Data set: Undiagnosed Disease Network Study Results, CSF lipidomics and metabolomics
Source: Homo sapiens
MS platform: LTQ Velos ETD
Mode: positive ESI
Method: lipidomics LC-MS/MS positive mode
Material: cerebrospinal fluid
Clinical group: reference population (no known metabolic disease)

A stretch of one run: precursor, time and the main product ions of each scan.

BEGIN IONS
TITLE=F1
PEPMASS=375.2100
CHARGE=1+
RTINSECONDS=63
287.136 24
301.119 19
315.166 42
317.134 37
319.081 17
329.307 18
331.143 18
340.177 18
357.194 100
358.210 76
END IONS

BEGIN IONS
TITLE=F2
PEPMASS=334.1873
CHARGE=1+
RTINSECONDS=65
97.013 33
101.049 38
113.039 24
115.091 26
148.997 31
167.101 28
169.115 27
171.083 36
316.170 45
317.169 100
END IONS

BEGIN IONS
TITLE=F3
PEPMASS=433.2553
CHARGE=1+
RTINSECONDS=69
275.033 33
289.099 18
320.981 20
322.959 19
345.142 19
373.151 31
375.106 36
389.136 18
415.225 100
416.240 98
END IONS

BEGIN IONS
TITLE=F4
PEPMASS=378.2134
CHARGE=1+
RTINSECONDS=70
95.086 37
97.065 63
99.044 100
113.059 49
115.076 65
123.081 61
208.241 35
213.754 29
254.269 31
END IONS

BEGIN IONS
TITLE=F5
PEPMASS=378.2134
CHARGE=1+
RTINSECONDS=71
97.103 29
99.076 20
111.083 20
113.125 29
115.098 33
290.321 21
318.190 28
343.004 25
360.172 100
361.221 81
END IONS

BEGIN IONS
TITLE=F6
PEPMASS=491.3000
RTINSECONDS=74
403.257 33
429.203 16
431.012 43
432.148 18
433.210 28
435.334 18
447.161 28
456.234 24
473.041 100
474.205 52
END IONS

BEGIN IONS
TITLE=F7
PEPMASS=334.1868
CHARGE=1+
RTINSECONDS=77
97.060 39
99.074 30
101.063 37
113.150 24
115.109 39
169.081 26
171.212 39
299.103 24
316.131 35
317.104 100
END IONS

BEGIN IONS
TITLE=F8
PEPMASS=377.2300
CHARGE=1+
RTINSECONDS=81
279.089 8
289.187 11
317.125 33
319.135 11
331.239 10
333.241 17
341.296 8
342.250 9
359.183 100
360.212 23
END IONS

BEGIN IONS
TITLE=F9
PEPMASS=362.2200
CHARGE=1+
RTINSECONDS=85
97.072 10
99.092 13
113.104 12
157.182 9
275.158 7
277.010 6
302.992 8
327.180 12
344.136 13
345.140 100
END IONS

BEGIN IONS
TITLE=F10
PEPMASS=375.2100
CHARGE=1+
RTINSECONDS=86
245.158 12
313.162 14
315.127 23
316.187 15
317.026 19
329.255 13
331.139 13
339.203 13
357.164 100
358.228 66
END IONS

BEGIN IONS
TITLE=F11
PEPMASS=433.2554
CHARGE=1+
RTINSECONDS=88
275.230 19
289.188 16
313.145 21
321.018 44
322.807 17
345.069 16
373.084 26
375.141 26
415.191 100
416.354 82
END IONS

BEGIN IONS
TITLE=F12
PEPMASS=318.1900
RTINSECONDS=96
95.109 5
97.076 9
99.046 14
113.047 6
157.028 32
169.076 8
243.108 7
283.153 8
299.995 10
301.113 100
END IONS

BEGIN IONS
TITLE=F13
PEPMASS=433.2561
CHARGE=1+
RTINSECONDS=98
275.116 24
289.189 18
320.927 37
322.934 28
345.104 19
373.199 35
375.375 22
398.210 14
415.165 100
416.152 75
END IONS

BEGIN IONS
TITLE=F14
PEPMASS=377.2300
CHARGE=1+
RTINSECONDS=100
289.094 15
295.048 11
317.104 24
319.220 12
331.293 13
332.885 16
335.173 11
341.112 16
359.178 100
360.147 33
END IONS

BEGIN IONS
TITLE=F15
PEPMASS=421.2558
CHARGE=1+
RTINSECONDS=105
109.102 55
123.081 100
123.116 58
282.089 47
292.981 62
322.811 47
333.207 48
353.121 53
361.175 50
403.220 56
END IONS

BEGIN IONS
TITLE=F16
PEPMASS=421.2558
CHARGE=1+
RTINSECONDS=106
321.225 9
333.243 20
343.250 8
361.190 22
363.212 20
375.324 9
377.194 15
379.277 9
403.190 100
404.193 35
END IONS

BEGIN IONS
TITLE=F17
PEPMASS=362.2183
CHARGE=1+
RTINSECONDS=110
99.098 10
101.106 9
113.048 7
157.060 17
302.111 10
303.148 8
327.206 22
344.130 19
345.152 100
362.216 21
END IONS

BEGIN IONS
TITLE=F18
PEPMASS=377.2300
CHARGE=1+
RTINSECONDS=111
219.096 14
275.184 10
295.166 10
317.158 25
319.204 10
331.291 13
333.172 12
341.239 20
359.231 100
360.226 34
END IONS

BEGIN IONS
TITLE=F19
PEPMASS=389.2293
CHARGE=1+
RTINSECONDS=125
269.075 13
315.324 10
329.102 16
333.200 14
343.240 23
345.266 13
353.122 10
354.173 20
371.217 94
372.287 100
END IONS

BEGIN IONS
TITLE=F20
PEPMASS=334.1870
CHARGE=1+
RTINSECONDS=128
97.031 30
101.106 22
115.044 21
149.058 21
167.150 19
169.095 26
171.090 30
316.165 51
317.153 100
325.231 30
END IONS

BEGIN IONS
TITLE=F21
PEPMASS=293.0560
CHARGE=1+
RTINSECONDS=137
197.078 37
199.027 2
215.048 93
217.041 1
229.002 1
243.018 16
261.015 100
275.057 68
275.768 2
END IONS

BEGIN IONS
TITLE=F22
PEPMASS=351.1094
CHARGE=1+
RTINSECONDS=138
163.158 12
192.108 8
210.143 100
211.125 60
303.335 12
304.276 23
305.273 11
331.366 27
332.309 52
333.260 35
END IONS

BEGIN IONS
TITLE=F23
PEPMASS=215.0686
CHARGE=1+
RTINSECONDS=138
71.066 6
83.075 17
97.014 10
101.058 24
119.056 100
137.080 3
165.011 11
183.032 3
184.982 3
197.087 7
END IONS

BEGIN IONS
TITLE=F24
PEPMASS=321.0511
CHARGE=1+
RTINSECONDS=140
141.023 2
165.018 4
195.023 100
275.204 2
279.006 4
289.160 2
293.228 4
302.158 4
303.134 8
321.051 64
END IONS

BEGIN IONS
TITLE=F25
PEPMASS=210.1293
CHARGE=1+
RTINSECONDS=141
106.087 5
146.112 5
147.115 4
149.079 5
150.086 15
151.092 7
159.107 7
191.090 27
192.096 100
193.103 45
END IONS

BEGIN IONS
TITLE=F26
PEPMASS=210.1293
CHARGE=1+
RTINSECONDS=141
163.208 2
164.164 2
177.197 2
191.127 27
192.136 100
193.096 50
END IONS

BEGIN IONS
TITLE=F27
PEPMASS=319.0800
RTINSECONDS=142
110.065 100
132.077 11
133.086 22
134.090 12
163.117 33
192.096 10
269.124 17
271.169 29
272.175 56
273.180 26
END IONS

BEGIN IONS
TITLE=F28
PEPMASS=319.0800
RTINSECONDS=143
163.171 20
199.217 17
243.291 18
272.171 47
273.170 27
287.192 18
291.079 19
300.140 59
301.160 100
302.124 33
END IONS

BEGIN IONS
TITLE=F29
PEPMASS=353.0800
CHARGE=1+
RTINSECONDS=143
101.060 4
127.016 100
141.066 1
179.048 17
197.058 17
227.069 82
320.110 1
END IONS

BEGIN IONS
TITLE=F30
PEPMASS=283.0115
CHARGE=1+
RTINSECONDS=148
89.124 76
133.151 91
166.111 9
177.140 100
195.224 20
221.166 13
223.071 17
239.208 19
251.131 6
265.216 28
END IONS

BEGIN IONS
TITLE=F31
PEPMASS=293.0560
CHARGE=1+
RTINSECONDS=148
129.006 18
193.105 2
197.016 38
205.178 3
215.042 85
233.169 2
235.104 2
242.997 14
261.017 100
275.019 59
END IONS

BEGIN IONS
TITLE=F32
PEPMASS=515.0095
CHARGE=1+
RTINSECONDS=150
104.992 33
186.996 100
268.999 50
END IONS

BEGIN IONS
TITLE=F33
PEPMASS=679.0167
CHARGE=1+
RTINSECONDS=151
104.992 11
186.996 49
268.999 100
351.001 2
432.999 1
END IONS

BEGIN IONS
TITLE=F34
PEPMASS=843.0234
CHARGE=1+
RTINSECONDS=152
515.029 15
596.983 6
677.742 3
679.019 100
760.958 36
END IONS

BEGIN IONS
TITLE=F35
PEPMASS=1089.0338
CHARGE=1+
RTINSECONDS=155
679.112 2
761.106 7
842.922 16
924.874 100
925.702 4
1005.963 8
1007.014 64
1058.488 1
1072.469 3
1084.077 2
END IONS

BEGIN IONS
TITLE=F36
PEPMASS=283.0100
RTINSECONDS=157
89.076 52
133.035 94
177.067 100
195.154 25
201.056 21
208.196 13
209.106 17
223.176 22
239.265 23
265.149 63
END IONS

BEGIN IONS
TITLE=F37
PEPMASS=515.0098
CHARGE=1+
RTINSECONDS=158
104.992 32
186.996 100
268.999 48
END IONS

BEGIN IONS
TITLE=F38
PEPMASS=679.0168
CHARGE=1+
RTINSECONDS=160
104.992 11
186.996 47
268.999 100
351.004 1
END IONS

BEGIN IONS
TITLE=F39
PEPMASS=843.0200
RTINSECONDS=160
515.003 15
596.969 5
677.883 5
678.993 100
759.994 4
761.048 36
END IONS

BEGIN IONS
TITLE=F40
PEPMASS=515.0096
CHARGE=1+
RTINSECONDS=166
104.992 32
186.996 100
268.999 48
END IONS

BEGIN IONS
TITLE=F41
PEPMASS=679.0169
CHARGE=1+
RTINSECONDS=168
104.992 12
186.996 49
269.000 100
351.003 1
END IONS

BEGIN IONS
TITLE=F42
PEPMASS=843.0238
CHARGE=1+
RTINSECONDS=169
515.027 16
596.953 4
677.124 1
678.925 100
760.936 43
END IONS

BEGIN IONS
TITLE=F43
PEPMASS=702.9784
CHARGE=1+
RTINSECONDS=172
538.963 67
620.335 10
620.990 100
643.256 4
647.365 3
651.029 3
658.665 3
659.364 3
661.694 3
685.312 3
END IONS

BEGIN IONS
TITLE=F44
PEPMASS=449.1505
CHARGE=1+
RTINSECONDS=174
128.954 1
147.117 1
163.016 1
260.993 8
337.025 58
393.088 100
449.149 11
END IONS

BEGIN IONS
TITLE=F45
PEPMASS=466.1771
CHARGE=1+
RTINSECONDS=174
128.954 28
181.058 6
281.075 10
302.219 6
307.152 11
337.024 29
363.154 16
393.088 100
437.191 6
449.147 8
END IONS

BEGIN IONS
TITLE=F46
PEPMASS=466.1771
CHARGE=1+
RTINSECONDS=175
384.219 1
448.534 8
449.178 100
449.897 2
END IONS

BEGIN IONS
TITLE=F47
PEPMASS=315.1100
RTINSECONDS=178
187.111 21
209.146 14
255.158 38
269.139 32
273.264 16
279.141 15
283.103 39
287.131 14
297.185 100
298.253 16
END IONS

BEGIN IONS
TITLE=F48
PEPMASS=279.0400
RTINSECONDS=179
120.966 1
134.118 1
146.064 55
149.024 5
174.149 2
209.131 1
219.113 1
220.973 1
261.147 1
279.040 100
END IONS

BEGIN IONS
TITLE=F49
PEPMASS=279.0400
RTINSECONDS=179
146.015 99
149.009 23
205.044 100
209.156 7
219.160 11
233.145 10
243.190 7
247.167 13
251.125 8
261.125 49
END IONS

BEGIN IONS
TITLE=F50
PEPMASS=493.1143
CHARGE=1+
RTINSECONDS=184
391.104 100
408.119 21
411.033 23
432.997 54
434.438 21
435.354 24
437.171 48
456.393 62
474.246 37
475.301 80
END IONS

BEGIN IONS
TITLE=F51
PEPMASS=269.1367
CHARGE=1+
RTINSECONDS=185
123.160 14
181.065 16
187.043 17
193.124 18
207.178 9
209.174 17
223.145 9
233.272 15
237.176 14
251.160 100
END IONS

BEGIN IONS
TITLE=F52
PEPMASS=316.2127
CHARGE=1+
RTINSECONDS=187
102.094 34
123.079 7
159.058 2
176.070 14
184.188 8
216.093 100
255.094 3
260.136 6
298.207 7
299.143 10
END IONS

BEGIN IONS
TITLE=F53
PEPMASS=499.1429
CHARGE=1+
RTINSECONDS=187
189.032 19
198.993 16
213.009 13
245.095 25
331.087 3
387.017 31
387.152 1
443.080 100
499.143 10
END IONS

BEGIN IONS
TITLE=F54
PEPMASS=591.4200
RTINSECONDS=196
158.077 20
416.271 9
434.273 100
435.239 15
533.170 9
543.019 13
573.350 96
574.362 26
582.235 7
585.135 24
END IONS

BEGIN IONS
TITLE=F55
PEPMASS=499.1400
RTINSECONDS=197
123.042 1
181.085 1
189.032 9
198.993 8
213.009 4
245.095 18
361.236 6
387.017 20
443.080 100
499.142 18
END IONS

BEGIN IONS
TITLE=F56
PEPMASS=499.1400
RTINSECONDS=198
361.208 4
369.161 2
387.168 2
425.215 2
439.161 3
441.339 5
443.063 100
444.052 2
467.271 2
481.282 7
END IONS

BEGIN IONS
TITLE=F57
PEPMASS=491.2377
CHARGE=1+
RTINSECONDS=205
353.250 30
393.076 16
431.271 5
433.203 7
435.069 37
445.239 16
449.075 100
463.362 7
473.274 14
474.213 6
END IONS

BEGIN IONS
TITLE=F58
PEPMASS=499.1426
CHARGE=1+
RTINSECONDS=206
189.032 25
198.993 20
213.009 1
245.095 33
361.236 1
387.017 31
443.080 100
499.143 8
END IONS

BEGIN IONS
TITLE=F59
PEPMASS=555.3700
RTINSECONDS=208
140.166 2
166.142 4
216.076 16
298.179 70
341.252 21
416.201 2
423.301 100
495.263 3
497.282 1
537.174 3
END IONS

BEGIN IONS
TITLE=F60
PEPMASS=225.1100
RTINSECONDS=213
54.911 57
97.094 13
99.104 28
107.099 7
111.066 7
125.145 9
135.135 5
153.086 100
165.149 11
207.119 38
END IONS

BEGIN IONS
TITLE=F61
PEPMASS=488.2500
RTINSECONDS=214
123.107 6
216.121 89
274.157 100
298.194 7
356.302 5
440.197 7
470.413 3
471.348 58
482.136 26
482.781 3
END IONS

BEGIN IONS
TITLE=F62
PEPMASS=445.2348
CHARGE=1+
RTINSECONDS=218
271.219 10
313.238 3
385.014 5
387.383 3
399.341 2
401.082 2
409.231 6
427.204 18
428.305 100
429.238 7
END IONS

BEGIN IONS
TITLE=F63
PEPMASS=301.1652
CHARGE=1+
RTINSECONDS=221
213.203 3
241.199 7
243.194 3
255.192 6
259.145 13
265.199 6
273.260 6
283.186 43
284.238 3
301.165 100
END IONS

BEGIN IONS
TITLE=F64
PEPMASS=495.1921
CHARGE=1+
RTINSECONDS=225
195.031 1
313.182 2
369.168 14
383.119 1
439.112 100
439.811 2
477.267 1
495.187 36
END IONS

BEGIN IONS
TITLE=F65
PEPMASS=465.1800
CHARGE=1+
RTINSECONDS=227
331.184 4
377.102 3
387.170 63
387.861 1
407.102 4
408.155 15
409.108 71
433.138 100
433.773 2
447.220 2
END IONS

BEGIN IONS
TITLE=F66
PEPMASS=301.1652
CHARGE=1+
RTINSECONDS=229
213.143 6
217.210 5
227.256 9
240.256 7
241.126 19
255.198 11
259.185 21
273.198 20
283.205 100
284.269 5
END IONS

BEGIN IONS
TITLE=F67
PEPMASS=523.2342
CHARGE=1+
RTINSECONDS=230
393.237 6
443.855 6
458.771 5
463.276 18
465.165 38
479.093 4
505.220 15
506.192 10
514.835 24
523.234 100
END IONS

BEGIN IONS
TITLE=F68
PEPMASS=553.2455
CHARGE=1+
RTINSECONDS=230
166.861 5
195.042 10
259.038 5
267.116 5
271.188 4
285.072 5
342.682 5
369.183 21
439.129 38
495.191 100
END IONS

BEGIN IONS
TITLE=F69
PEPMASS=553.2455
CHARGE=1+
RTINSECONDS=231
421.291 1
423.294 2
465.254 2
479.450 1
493.257 5
495.185 100
509.124 2
534.278 2
535.219 5
536.240 2
END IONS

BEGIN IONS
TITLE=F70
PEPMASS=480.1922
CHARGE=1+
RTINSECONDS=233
369.235 1
400.367 2
407.080 1
420.188 1
423.213 1
424.122 14
461.234 2
463.118 100
470.762 2
471.783 9
END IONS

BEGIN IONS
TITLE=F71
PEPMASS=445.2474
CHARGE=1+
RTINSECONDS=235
271.275 2
313.164 2
363.174 2
385.259 3
387.165 2
413.223 3
426.707 5
427.330 54
428.317 100
429.159 8
END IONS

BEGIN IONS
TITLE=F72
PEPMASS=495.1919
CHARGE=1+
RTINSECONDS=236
195.038 2
313.071 2
369.156 13
439.098 100
440.009 2
END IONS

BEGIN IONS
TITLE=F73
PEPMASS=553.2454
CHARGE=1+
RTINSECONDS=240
132.036 7
195.042 9
268.827 8
304.221 7
336.365 7
353.982 8
369.181 21
395.676 10
439.131 41
495.191 100
END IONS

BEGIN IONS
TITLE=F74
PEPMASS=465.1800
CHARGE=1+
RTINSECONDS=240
331.102 4
377.099 2
387.148 62
407.212 4
408.151 15
409.089 75
409.791 2
433.118 100
433.957 1
447.258 1
END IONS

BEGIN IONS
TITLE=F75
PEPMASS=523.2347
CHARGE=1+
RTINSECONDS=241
435.255 7
463.232 57
465.168 100
467.134 17
481.312 6
504.372 5
505.274 33
506.165 96
514.111 5
515.126 10
END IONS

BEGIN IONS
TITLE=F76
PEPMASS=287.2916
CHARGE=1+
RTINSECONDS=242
104.083 10
128.043 13
147.087 100
148.155 2
269.146 6
END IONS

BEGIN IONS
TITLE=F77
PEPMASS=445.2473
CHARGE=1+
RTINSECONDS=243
357.289 2
363.055 2
385.365 3
387.169 5
399.369 3
410.350 2
426.720 4
427.416 30
428.294 100
429.087 8
END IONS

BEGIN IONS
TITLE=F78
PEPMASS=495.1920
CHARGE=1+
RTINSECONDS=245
195.084 1
313.227 2
369.220 12
439.143 100
440.151 1
END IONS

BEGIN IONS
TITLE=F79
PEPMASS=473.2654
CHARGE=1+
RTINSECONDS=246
409.228 3
413.138 6
414.998 4
419.760 3
425.401 33
427.367 4
455.262 12
456.352 7
462.178 4
467.469 100
END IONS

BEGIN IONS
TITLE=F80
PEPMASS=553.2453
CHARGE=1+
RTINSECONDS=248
109.857 8
195.043 9
312.219 8
313.122 7
316.830 8
369.183 23
437.987 8
439.129 42
468.466 8
495.192 100
END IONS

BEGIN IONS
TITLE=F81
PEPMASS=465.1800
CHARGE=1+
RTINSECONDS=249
331.154 4
377.093 3
387.168 64
387.859 1
407.224 3
408.151 15
409.106 71
409.774 3
433.142 100
433.797 2
END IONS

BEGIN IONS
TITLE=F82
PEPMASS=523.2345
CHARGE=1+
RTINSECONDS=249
463.120 40
464.161 5
465.138 100
467.173 9
469.949 9
483.157 4
487.031 5
505.455 15
506.343 10
517.203 3
END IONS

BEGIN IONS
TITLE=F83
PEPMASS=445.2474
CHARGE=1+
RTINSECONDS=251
385.086 36
387.213 24
399.331 9
403.244 10
409.330 9
426.394 13
427.309 75
428.324 68
429.226 47
445.244 100
END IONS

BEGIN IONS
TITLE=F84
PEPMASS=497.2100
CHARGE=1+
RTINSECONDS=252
181.027 32
195.042 29
313.121 23
314.125 43
315.127 28
369.184 24
370.187 72
371.190 68
440.133 88
441.135 100
END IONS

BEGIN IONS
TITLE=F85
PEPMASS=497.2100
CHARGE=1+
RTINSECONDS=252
197.101 12
401.283 42
419.242 100
439.211 18
440.192 79
441.144 40
447.177 23
465.215 57
479.189 27
497.208 16
END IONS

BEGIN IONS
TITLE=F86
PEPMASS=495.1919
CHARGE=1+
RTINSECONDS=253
195.030 2
313.108 2
369.192 13
383.056 1
439.101 100
439.892 4
END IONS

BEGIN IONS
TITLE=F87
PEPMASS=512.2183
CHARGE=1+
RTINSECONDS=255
373.912 4
401.324 5
466.376 3
467.254 18
469.771 35
470.419 7
476.340 3
494.411 13
495.259 100
503.532 3
END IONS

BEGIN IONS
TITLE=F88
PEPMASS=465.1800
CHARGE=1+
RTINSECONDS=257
331.140 4
377.102 3
387.197 63
387.825 1
407.105 3
408.380 19
409.148 99
409.763 2
433.178 100
END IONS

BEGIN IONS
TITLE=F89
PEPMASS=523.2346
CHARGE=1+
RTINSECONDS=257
351.004 5
397.271 6
463.218 33
464.179 8
465.128 100
465.858 4
467.137 5
491.380 4
501.469 4
505.326 10
END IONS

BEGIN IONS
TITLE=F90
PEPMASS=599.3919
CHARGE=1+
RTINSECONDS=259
159.083 4
184.179 22
216.100 58
298.193 76
302.194 24
385.281 46
416.236 28
467.377 56
499.368 22
599.386 100
END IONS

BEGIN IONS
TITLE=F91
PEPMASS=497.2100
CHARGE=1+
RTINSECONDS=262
181.027 29
195.042 32
197.058 36
245.095 72
314.125 43
370.187 84
371.190 39
401.210 39
440.133 100
441.135 56
END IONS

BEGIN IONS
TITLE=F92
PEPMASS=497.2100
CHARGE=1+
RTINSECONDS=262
197.074 14
370.260 6
401.250 45
419.242 100
439.186 12
440.195 45
441.160 46
447.207 24
465.226 60
479.228 28
END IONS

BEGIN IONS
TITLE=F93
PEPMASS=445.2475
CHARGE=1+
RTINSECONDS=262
181.188 12
318.083 10
383.303 7
385.259 22
413.287 11
427.284 53
428.238 30
429.049 42
438.517 13
445.253 100
END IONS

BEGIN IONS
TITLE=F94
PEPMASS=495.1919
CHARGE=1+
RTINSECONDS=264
195.071 2
313.195 2
369.239 11
439.144 100
440.156 1
END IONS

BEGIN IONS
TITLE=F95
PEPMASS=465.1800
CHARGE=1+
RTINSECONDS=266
331.134 4
369.156 1
377.092 2
387.178 64
407.086 3
408.181 16
409.094 43
409.780 1
433.122 100
433.739 2
END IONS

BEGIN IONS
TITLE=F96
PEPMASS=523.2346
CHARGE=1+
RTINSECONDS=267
397.296 4
435.337 2
463.293 20
464.198 5
465.211 100
466.195 2
467.126 7
485.838 3
505.094 4
517.206 3
END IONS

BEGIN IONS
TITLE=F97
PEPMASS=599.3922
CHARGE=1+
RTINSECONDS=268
159.130 4
166.148 5
184.163 61
216.104 48
298.193 100
302.181 21
385.294 25
459.252 6
467.350 27
499.319 58
END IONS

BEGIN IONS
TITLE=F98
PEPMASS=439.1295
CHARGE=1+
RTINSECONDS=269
165.004 1
179.040 3
195.026 32
209.115 1
283.181 6
313.102 100
379.103 1
383.001 25
409.173 1
421.233 3
END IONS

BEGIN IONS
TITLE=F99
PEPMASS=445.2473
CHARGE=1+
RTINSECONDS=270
313.174 26
325.233 30
382.280 36
385.152 32
387.392 44
426.353 68
427.224 100
428.224 38
429.139 23
434.672 27
END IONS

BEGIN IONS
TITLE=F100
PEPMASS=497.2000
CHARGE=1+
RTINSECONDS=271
181.027 37
195.042 27
314.125 47
315.127 29
369.184 26
370.187 90
371.190 70
440.133 100
441.135 99
497.198 91
END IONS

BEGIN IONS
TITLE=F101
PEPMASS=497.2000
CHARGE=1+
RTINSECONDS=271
195.013 2
314.117 1
315.137 1
369.276 4
370.229 13
371.191 10
439.229 22
440.186 100
441.099 79
441.821 2
END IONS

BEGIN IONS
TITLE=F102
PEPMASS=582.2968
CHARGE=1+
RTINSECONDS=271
133.085 11
183.220 8
198.764 7
240.734 7
310.855 7
351.030 9
369.184 24
439.128 48
451.440 7
495.193 100
END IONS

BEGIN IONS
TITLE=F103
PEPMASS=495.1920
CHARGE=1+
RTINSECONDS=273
195.058 2
313.151 2
369.216 12
383.077 1
439.170 100
440.109 2
END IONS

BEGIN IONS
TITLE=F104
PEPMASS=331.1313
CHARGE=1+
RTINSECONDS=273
83.065 11
101.065 5
175.033 70
181.019 6
227.036 10
231.087 44
271.226 2
275.065 100
301.112 3
313.206 7
END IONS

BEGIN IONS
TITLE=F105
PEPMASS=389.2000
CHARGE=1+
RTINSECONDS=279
175.016 7
176.019 5
177.020 5
233.084 3
276.073 4
277.074 6
331.131 4
332.135 28
333.137 100
389.199 15
END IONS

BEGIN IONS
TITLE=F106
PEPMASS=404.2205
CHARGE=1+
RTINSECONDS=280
99.118 8
311.791 21
341.314 9
344.209 7
349.113 9
359.170 7
362.347 6
369.150 17
386.280 29
387.194 100
END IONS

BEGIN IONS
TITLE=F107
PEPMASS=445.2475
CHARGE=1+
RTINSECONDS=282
287.265 19
341.220 40
345.270 23
370.177 36
385.141 21
397.418 21
417.388 31
427.244 100
428.156 24
429.199 56
END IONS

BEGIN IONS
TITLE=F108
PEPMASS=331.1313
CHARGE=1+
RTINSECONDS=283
175.036 71
181.112 4
227.086 12
231.072 33
271.335 6
275.079 100
285.249 8
299.281 12
313.205 29
314.166 5
END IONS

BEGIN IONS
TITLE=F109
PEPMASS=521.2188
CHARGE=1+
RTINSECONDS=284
196.184 6
274.222 6
303.168 16
383.041 7
396.811 6
417.948 8
464.164 10
507.914 6
521.217 100
END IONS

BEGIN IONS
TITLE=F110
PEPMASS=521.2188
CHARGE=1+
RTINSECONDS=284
303.257 29
428.789 32
444.286 33
461.211 49
463.304 38
464.296 25
485.272 21
503.332 100
504.339 44
515.629 73
END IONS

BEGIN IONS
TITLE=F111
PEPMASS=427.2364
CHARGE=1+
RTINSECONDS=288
185.100 35
269.208 22
297.184 26
315.221 79
334.165 19
367.220 37
369.249 17
381.180 16
409.191 100
410.234 46
END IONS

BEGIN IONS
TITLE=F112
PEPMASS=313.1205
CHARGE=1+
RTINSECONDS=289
83.069 57
175.018 29
225.134 3
227.018 8
253.132 5
257.022 100
267.182 4
271.127 3
277.116 3
295.136 22
END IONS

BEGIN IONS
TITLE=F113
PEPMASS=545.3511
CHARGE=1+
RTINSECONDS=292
478.464 38
485.143 65
487.784 100
488.477 32
489.253 19
495.207 30
503.371 19
515.018 20
527.254 80
528.215 56
END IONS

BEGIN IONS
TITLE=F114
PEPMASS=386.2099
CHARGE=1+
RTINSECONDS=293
102.107 5
214.087 13
228.203 5
244.272 7
326.238 11
350.307 31
351.232 13
354.181 8
368.241 30
369.179 100
END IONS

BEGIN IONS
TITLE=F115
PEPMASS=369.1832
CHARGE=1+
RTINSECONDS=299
181.027 10
181.084 7
209.079 13
237.110 7
253.109 7
257.059 18
281.138 11
313.121 100
327.078 8
369.182 68
END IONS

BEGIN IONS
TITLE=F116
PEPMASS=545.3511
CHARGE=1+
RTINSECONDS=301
478.139 100
478.797 20
485.240 53
488.206 87
489.186 31
500.477 20
503.187 16
526.675 15
527.434 45
528.280 16
END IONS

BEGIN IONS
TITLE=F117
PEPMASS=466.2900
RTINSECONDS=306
104.107 49
184.074 100
258.111 3
283.228 3
389.211 1
393.087 1
448.284 14
466.294 49
END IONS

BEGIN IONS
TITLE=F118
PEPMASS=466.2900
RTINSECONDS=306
104.095 16
184.013 30
448.249 100
449.080 15
END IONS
